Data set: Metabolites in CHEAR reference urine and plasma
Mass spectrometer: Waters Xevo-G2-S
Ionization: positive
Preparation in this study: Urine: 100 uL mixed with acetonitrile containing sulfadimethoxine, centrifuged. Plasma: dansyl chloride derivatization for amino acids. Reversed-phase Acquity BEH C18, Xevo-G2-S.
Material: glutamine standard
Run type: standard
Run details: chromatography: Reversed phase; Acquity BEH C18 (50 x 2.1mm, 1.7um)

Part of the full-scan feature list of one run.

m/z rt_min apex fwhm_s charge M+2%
430.896 7.84 5.4e2 11 - -
451.308 7.84 5.0e2 8 - -
217.096 7.84 3.8e2 11 - -
420.879 7.84 3.6e2 7 - -
301.077 7.85 9.4e2 13 - -
452.346 7.85 9.2e2 13 - -
382.314 7.85 8.5e2 5 - -
112.017 7.85 7.6e2 11 - -
436.383 7.85 7.1e2 12 - -
548.369 7.85 6.2e2 5 - -
257.014 7.85 5.8e2 12 - -
473.388 7.87 8.0e2 10 - -
133.056 7.87 6.2e2 8 - -
378.367 7.87 5.7e2 7 - -
179.128 7.87 4.8e2 6 - -
585.053 7.87 4.4e2 9 - -
167.004 7.87 3.8e2 7 - -
399.244 7.89 9.3e2 10 - -
290.039 7.89 7.0e2 10 - -
195.123 7.89 6.2e2 12 - -
413.302 7.89 5.8e2 6 - -
102.125 7.89 5.7e2 13 - -
228.196 7.89 4.8e2 11 - -
286.026 7.89 4.3e2 7 - -
487.372 7.89 4.1e2 12 - -
139.122 7.89 4.1e2 13 - -
502.119 7.89 2.7e2 7 - -
336.326 7.90 8.4e2 10 - -
430.926 7.90 7.8e2 17 - -
710.493 7.90 6.6e2 5 - -
123.970 7.90 6.6e2 8 - -
217.107 7.90 4.1e2 5 - -
259.031 7.90 3.9e2 18 - -
108.080 7.90 3.2e2 10 - -
230.141 7.92 9.3e2 17 - -
701.555 7.92 8.4e2 6 - -
147.986 7.92 5.7e2 8 - -
538.424 7.92 5.4e2 9 - -
566.886 7.92 5.3e2 8 - -
392.321 7.92 5.0e2 7 - -
